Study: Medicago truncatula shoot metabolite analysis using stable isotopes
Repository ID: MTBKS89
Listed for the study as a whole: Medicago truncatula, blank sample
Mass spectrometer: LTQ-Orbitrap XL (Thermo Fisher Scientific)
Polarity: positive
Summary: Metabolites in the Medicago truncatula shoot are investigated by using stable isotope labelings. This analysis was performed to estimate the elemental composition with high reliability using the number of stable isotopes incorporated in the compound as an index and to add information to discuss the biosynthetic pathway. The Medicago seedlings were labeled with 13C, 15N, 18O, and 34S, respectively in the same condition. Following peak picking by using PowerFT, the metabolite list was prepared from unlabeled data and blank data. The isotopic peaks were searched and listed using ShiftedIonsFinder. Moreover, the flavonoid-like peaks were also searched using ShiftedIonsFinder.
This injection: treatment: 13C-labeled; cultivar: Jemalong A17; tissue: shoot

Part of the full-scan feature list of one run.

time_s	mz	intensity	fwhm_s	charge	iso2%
1165	223.156	1.2e5	11	-	-
1165	184.003	1.2e5	61	-	-
1167	102.034	3.4e5	81	-	-
1167	599.391	1.4e5	11	1	-
1170	469.175	1.5e5	9	-	-
1172	160.142	2.2e5	8	-	-
1172	209.117	2.2e5	10	-	-
1172	159.139	2.0e5	8	-	-
1172	467.264	1.4e5	8	-	-
1172	468.267	1.4e5	8	-	-
1172	158.135	1.3e5	8	-	-
1172	466.260	1.2e5	8	-	-
1174	287.140	5.7e5	10	1	-
1174	406.208	3.8e5	10	1	-
1174	206.086	3.1e5	10	-	-
1174	310.216	1.8e5	10	-	-
1174	284.130	1.7e5	10	-	-
1174	411.163	1.4e5	10	-	-
1176	207.089	5.2e5	10	-	-
1176	205.082	4.7e5	10	-	-
1176	286.137	3.8e5	10	-	-
1176	285.134	2.6e5	10	-	-
1176	283.127	2.3e5	10	-	-
1182	372.151	5.2e5	11	-	-
1182	371.148	4.7e5	11	-	-
1182	373.155	4.1e5	11	-	-
1182	370.145	3.7e5	11	-	-
1182	376.165	3.1e5	11	-	-
1182	375.161	3.0e5	11	-	-
1182	377.168	2.5e5	11	-	-
1182	369.141	2.5e5	11	-	-
1182	374.158	2.2e5	11	-	-
1182	378.171	1.8e5	11	-	-
1182	368.138	1.7e5	11	-	-
1182	377.107	1.4e5	11	-	-
1182	376.103	1.4e5	11	-	-
1182	367.134	1.2e5	11	-	-
1182	378.110	1.2e5	9	-	-
1186	388.192	3.4e5	11	-	-
1186	389.195	2.9e5	11	-	-
1186	387.189	2.8e5	11	-	-
1186	386.185	1.9e5	11	-	-
1186	404.214	1.4e5	9	-	-
1186	403.211	1.4e5	9	-	-
1186	390.199	1.3e5	11	-	-
1188	388.255	2.2e5	9	-	-
1190	307.177	4.7e5	9	1	5
1193	313.161	2.4e5	11	-	-
1193	312.157	2.3e5	9	-	-
1193	314.164	2.2e5	9	-	-
1193	307.141	2.0e5	9	-	-
1193	311.154	1.5e5	11	-	-
1193	186.957	1.4e5	153	-	-
1193	309.147	1.2e5	11	-	-
1195	308.144	2.5e5	11	-	-
1195	127.112	1.8e5	9	-	-
1195	109.101	1.2e5	9	-	-
1197	411.225	6.2e5	9	-	-
1197	410.221	2.9e5	9	-	-
1197	417.183	2.8e5	9	-	-
1197	416.180	2.5e5	9	-	-
1197	415.177	1.3e5	9	-	-
1197	395.201	1.2e5	9	-	-
1199	389.203	1.7e5	9	-	-
1199	390.207	1.6e5	11	-	-
1199	388.200	1.5e5	9	-	-
1202	450.256	2.0e5	7	-	-
1202	451.260	1.9e5	7	-	-
1202	391.211	1.4e5	9	-	-
1202	452.263	1.3e5	9	-	-
1202	392.214	1.3e5	9	-	-
1202	449.253	1.3e5	9	-	-
1204	450.237	4.0e5	15	-	-
1204	451.241	3.7e5	15	-	-
1204	449.234	3.2e5	15	-	-
1204	452.244	2.6e5	15	-	-
1204	448.230	2.1e5	15	-	-
1204	473.222	1.3e5	15	-	-
1204	472.219	1.3e5	15	-	-
1204	447.227	1.2e5	12	-	-
1206	453.247	1.5e5	15	1	-
1206	446.175	1.4e5	8	-	-
1206	444.169	1.3e5	8	-	-
1206	445.172	1.2e5	8	-	-
1208	256.223	1.5e5	7	-	-
1210	279.174	1.4e5	9	-	-
1210	320.137	1.4e5	11	-	-
1210	278.171	1.3e5	7	-	-
1210	280.177	1.3e5	9	-	-
1210	319.133	1.3e5	13	-	-
1210	330.078	1.2e5	11	-	-
1210	318.130	1.2e5	11	-	-
1211	222.198	5.8e5	9	-	-
1211	419.288	4.2e5	9	-	-
1211	217.181	3.7e5	9	-	-
1211	427.253	3.2e5	9	-	-
1211	238.201	3.0e5	9	-	-
1211	428.257	2.8e5	9	-	-
1211	426.250	2.5e5	9	-	-
1211	450.329	2.4e5	9	-	-
1211	451.333	2.4e5	9	-	-
1211	237.198	2.4e5	9	-	-
1211	418.285	2.4e5	9	-	-
1211	239.205	2.4e5	9	-	-
1211	216.177	2.1e5	9	-	-
1211	449.326	2.1e5	9	-	-
1211	405.271	1.8e5	9	-	-
1211	429.260	1.8e5	9	-	-
1211	406.275	1.7e5	9	-	-
1211	242.124	1.5e5	9	-	-
1211	236.195	1.4e5	9	-	-
1211	404.268	1.4e5	11	-	-
1211	243.128	1.4e5	9	1	-
1211	215.174	1.4e5	9	-	-
1211	436.818	1.4e5	7	2	-
1211	214.171	1.3e5	9	-	-
1211	452.336	1.3e5	9	-	-
1211	417.281	1.3e5	9	-	-
1211	436.316	1.2e5	7	-	-
1211	437.821	1.2e5	7	2	-
1211	414.271	1.2e5	9	-	-
1211	448.323	1.2e5	9	-	-
1211	412.264	1.2e5	9	-	-
1211	243.629	1.2e5	7	2	-
1213	209.154	2.1e5	9	-	-
1213	425.247	2.0e5	9	-	-
1213	242.626	1.7e5	9	-	-
1213	415.275	1.3e5	9	-	-
1213	213.167	1.3e5	9	-	-
1215	347.184	5.5e5	10	-	-
1215	348.188	5.0e5	10	-	-
1215	346.181	4.3e5	10	-	-
1215	349.191	3.0e5	10	1	14
1215	345.178	2.6e5	10	-	-
1215	353.143	2.0e5	10	-	-
1215	352.140	1.9e5	10	-	-
1215	351.136	1.7e5	10	-	-
1215	205.069	1.2e5	10	-	-
1217	235.183	3.1e5	10	-	-
1217	399.242	3.1e5	10	-	-
1217	425.238	2.5e5	10	-	-
1217	427.245	1.2e5	10	-	-
1219	400.246	5.2e5	10	-	-
1219	236.186	4.4e5	10	-	-
1219	237.189	3.5e5	10	-	-
1219	398.239	2.5e5	10	-	-
1219	234.179	2.3e5	10	-	-
1219	397.236	2.3e5	8	-	-
1219	426.241	2.0e5	10	-	-
1219	396.232	2.0e5	8	-	-
1219	424.234	2.0e5	10	-	-
1219	395.229	1.8e5	10	-	-
1219	394.226	1.6e5	8	-	-
1219	218.175	1.6e5	12	-	-
1219	238.192	1.4e5	10	-	-
1219	393.222	1.4e5	8	-	-
1219	423.231	1.4e5	10	-	-
1219	392.219	1.4e5	8	-	-
1219	233.176	1.3e5	10	-	-
1219	217.172	1.2e5	8	-	-
1221	331.151	1.6e5	8	-	-
1223	329.075	2.3e5	10	-	-
1223	331.082	1.2e5	10	-	-
1225	332.085	1.4e5	12	-	-
1225	387.188	1.2e5	10	-	-
1227	348.148	3.1e5	9	-	-
1229	348.233	5.7e5	10	1	-
1229	374.258	5.5e5	10	-	-
1229	352.185	4.8e5	10	-	-
1229	347.230	4.1e5	10	-	-
1229	163.133	2.2e5	12	-	-
1229	373.254	2.0e5	10	-	-
1229	227.128	1.9e5	8	-	-
1229	346.226	1.7e5	10	-	-
1229	424.218	1.7e5	8	-	-
1229	107.070	1.5e5	10	-	-
1229	432.281	1.4e5	10	-	-
1231	289.071	3.5e5	8	1	8
1231	351.182	2.4e5	10	-	-
1235	238.202	1.8e5	22	-	-
1235	220.191	1.4e5	9	-	-
1235	221.194	1.3e5	9	-	-
1235	239.205	1.2e5	9	-	-
1237	346.181	1.9e5	11	-	-
1237	347.184	1.8e5	11	-	-
1237	348.188	1.6e5	11	-	-
1237	345.178	1.4e5	11	-	-
1240	618.167	2.2e5	9	-	-
1240	617.164	1.9e5	9	-	-
1240	619.171	1.9e5	9	-	-
1240	616.161	1.9e5	9	-	-
1240	620.174	1.8e5	9	-	-
1240	615.157	1.8e5	9	-	-
1240	630.208	1.6e5	9	-	-
1240	614.154	1.6e5	9	-	-
1240	526.300	1.5e5	9	-	-
1240	527.304	1.5e5	9	-	-
1240	629.204	1.5e5	9	-	-
1240	631.211	1.4e5	9	1	-
1240	621.178	1.4e5	9	-	-
1240	525.297	1.3e5	9	-	-
1240	628.201	1.2e5	9	-	-
1240	627.198	1.2e5	9	-	-
1242	406.208	4.8e5	9	1	-
1242	209.118	2.8e5	9	-	-
1242	411.163	2.3e5	9	-	-
1242	347.174	1.8e5	12	-	-
1242	348.178	1.5e5	12	-	-
1242	382.212	1.5e5	12	-	-
1242	346.171	1.5e5	9	-	-
1242	381.208	1.4e5	12	-	-
1242	383.215	1.3e5	12	-	-
1244	348.148	6.0e5	9	-	-
1244	332.872	1.4e5	7	-	-
1244	343.161	1.3e5	9	-	-
1244	378.198	1.2e5	9	-	-
1249	399.205	1.3e5	11	-	-
1251	402.215	3.2e5	11	-	-
1251	403.219	2.9e5	11	-	-
1251	401.212	2.6e5	11	-	-
1251	400.209	2.0e5	11	-	-
1251	404.222	1.8e5	9	-	-
1251	129.128	1.7e5	14	-	-
1254	332.238	5.0e5	9	-	-
1254	304.207	4.5e5	9	-	-
1254	331.235	4.2e5	9	-	-
1254	303.203	4.1e5	9	-	-
1254	309.162	4.0e5	9	-	-
1254	308.159	3.7e5	9	-	-
1254	285.173	3.0e5	9	-	-
1254	302.200	2.3e5	9	-	-
1254	330.231	2.2e5	9	-	-
1254	147.138	2.2e5	11	-	-
1254	307.155	1.8e5	9	-	-
1254	467.264	1.3e5	9	-	-
1254	183.580	1.3e5	9	-	-
1254	468.267	1.2e5	9	-	-
1254	314.208	1.2e5	9	-	-
1256	397.164	2.5e5	9	-	-
1256	396.160	2.5e5	9	-	-
1256	395.157	2.3e5	9	-	-
1256	394.154	2.2e5	9	-	-
1256	393.150	1.8e5	9	-	-
1256	398.167	1.5e5	9	-	-
1256	392.147	1.3e5	9	-	-
1258	238.071	6.4e5	11	1	-
1260	345.145	6.5e5	11	-	-
1260	346.148	5.0e5	9	-	-
1260	360.195	4.0e5	9	-	-
1260	361.199	3.6e5	9	-	-
1260	359.192	3.3e5	9	-	-
1260	347.152	3.3e5	11	-	-
1260	348.155	2.7e5	9	-	-
1260	358.189	2.5e5	11	-	-
1260	362.202	2.3e5	9	1	-
1260	349.158	2.1e5	9	-	-
1260	357.185	1.8e5	9	-	-
1260	350.162	1.7e5	9	-	-
1260	363.156	1.6e5	11	-	-
1260	356.182	1.5e5	9	-	-
1260	351.165	1.4e5	9	-	-
1260	355.179	1.4e5	9	-	-
1260	476.307	1.2e5	11	-	-
1260	364.159	1.2e5	11	-	-
1262	530.214	1.3e5	9	-	-
1267	421.221	6.6e5	9	-	-
1267	423.228	5.8e5	9	-	-
1267	387.187	5.5e5	9	-	-
1267	420.218	4.5e5	9	-	-
1267	386.184	4.1e5	9	-	-
1267	388.191	3.8e5	9	-	-
1267	331.125	3.5e5	9	-	-
1267	427.180	3.3e5	9	-	-
1267	330.121	2.9e5	9	-	-
1267	385.181	2.9e5	9	-	-
1267	332.128	2.8e5	9	-	-
1267	426.177	2.8e5	9	-	-
1267	419.214	2.4e5	9	-	-
1267	428.183	2.3e5	11	-	-
1267	329.118	1.8e5	9	-	-
1267	425.173	1.8e5	9	-	-
1267	384.177	1.8e5	9	-	-
1267	418.211	1.7e5	9	-	-
1267	414.198	1.6e5	9	1	-
1267	222.076	1.5e5	9	-	-
1267	379.160	1.4e5	9	-	-
1267	417.208	1.3e5	9	-	-
1267	328.115	1.2e5	9	-	-
1267	221.574	1.2e5	7	-	-
1271	356.247	4.6e5	8	-	-
1271	311.189	4.1e5	8	-	-
1271	330.222	3.3e5	8	-	-
1271	335.178	3.2e5	8	-	-
1271	334.174	2.9e5	8	-	-
1271	329.219	2.9e5	8	-	-
1271	355.244	2.2e5	8	-	-
1271	310.186	1.8e5	8	-	-
1271	205.571	1.7e5	8	-	-
1271	333.171	1.6e5	8	-	-
1271	127.112	1.6e5	8	-	-
1271	328.216	1.5e5	8	-	-
1275	344.174	4.7e5	10	-	-
1275	352.140	4.7e5	12	-	-
1275	351.136	4.2e5	12	-	-
1275	349.191	4.0e5	12	-	-
1275	353.143	3.4e5	12	-	-
1275	350.133	3.2e5	12	-	-
1275	205.069	2.5e5	12	-	-
1275	204.568	2.4e5	12	-	-
1275	349.130	1.8e5	10	2	-
1275	204.066	1.8e5	12	-	-
1275	354.146	1.8e5	12	-	-
1275	363.156	1.6e5	8	-	-
1275	674.328	1.5e5	8	-	-
1275	676.335	1.5e5	10	1	43
1275	675.332	1.4e5	8	-	-
1275	673.325	1.3e5	8	-	-
1275	348.630	1.2e5	8	-	-
1277	682.281	6.3e5	8	-	-
1277	683.285	4.9e5	8	-	-
1277	684.288	3.8e5	8	-	-
1277	343.171	3.3e5	10	-	-
1277	685.291	3.1e5	8	-	-
1277	710.375	2.5e5	8	1	52
1277	686.295	2.4e5	8	-	-
1277	709.372	2.2e5	8	-	-
1277	687.298	2.2e5	8	-	-
1277	708.369	2.1e5	8	-	-
1277	342.168	2.0e5	10	-	-
1277	707.365	1.9e5	8	-	-
1277	688.302	1.8e5	8	-	-
1277	348.127	1.6e5	10	-	-
1277	689.305	1.5e5	8	-	-
1277	690.308	1.4e5	8	-	-
1277	706.362	1.4e5	8	-	-
1277	691.312	1.2e5	8	1	85
1281	514.219	2.4e5	9	-	-
1281	515.223	2.1e5	9	-	-
1281	516.226	1.4e5	9	-	-
1283	145.122	5.2e5	7	-	-
1285	313.196	6.1e5	9	1	-
1285	312.192	5.4e5	9	-	-
1285	356.247	4.0e5	9	-	-
1285	311.189	3.3e5	9	-	-
1285	335.178	3.1e5	9	-	-
1285	334.174	2.4e5	9	-	-
1285	355.244	1.9e5	9	-	-
1285	461.189	1.9e5	9	-	-
1285	330.222	1.6e5	9	-	-
1285	462.192	1.6e5	9	-	-
1285	333.171	1.5e5	9	-	-
1285	127.112	1.4e5	9	-	-
1285	460.185	1.4e5	9	-	-
1285	310.186	1.4e5	9	-	-
1285	329.219	1.2e5	9	-	-
1292	196.064	4.9e5	11	-	-
1292	195.061	3.0e5	11	-	-
1292	252.127	2.3e5	11	-	-
1292	491.263	1.8e5	9	-	-
1292	251.123	1.7e5	11	-	-
1292	490.260	1.6e5	9	-	-
1292	492.267	1.5e5	9	-	-
1292	194.057	1.5e5	11	-	-
1292	493.270	1.3e5	6	-	-
1292	489.257	1.3e5	9	-	-
1292	488.253	1.2e5	9	-	-
1294	418.259	1.4e5	10	-	-
1294	419.262	1.2e5	9	-	-
1296	401.240	4.1e5	10	-	-
1296	402.244	3.5e5	10	-	-
1296	400.237	3.2e5	8	-	-
1296	413.221	2.1e5	8	-	-
1296	403.247	2.0e5	10	1	-
1296	399.233	1.9e5	8	-	-
1296	333.264	1.2e5	8	-	-
1298	824.425	2.0e5	8	-	-
1298	825.428	2.0e5	8	-	-
1298	826.432	1.9e5	8	-	-
1298	823.422	1.7e5	8	-	-
1300	499.269	6.6e5	9	-	-
1300	512.251	6.5e5	9	2	-
1300	998.564	6.4e5	7	-	-
1300	216.177	6.3e5	9	-	-
1300	492.276	6.2e5	9	-	-
1300	518.271	6.2e5	9	1	-
1300	495.286	5.9e5	9	-	-
1300	538.337	5.8e5	9	-	-
1300	498.265	5.8e5	9	-	-
1300	539.340	5.7e5	9	-	-
1300	995.554	5.7e5	7	1	108
1300	214.171	5.4e5	9	-	-
1300	212.164	5.3e5	9	-	-
1300	213.167	5.3e5	9	-	-
1300	994.550	5.1e5	7	-	-
1300	215.174	5.0e5	9	-	-
1300	993.547	5.0e5	9	-	-
1300	266.618	4.9e5	11	-	-
1300	266.116	4.6e5	11	-	-
1300	992.544	4.6e5	9	-	-
1300	491.272	4.5e5	9	-	-
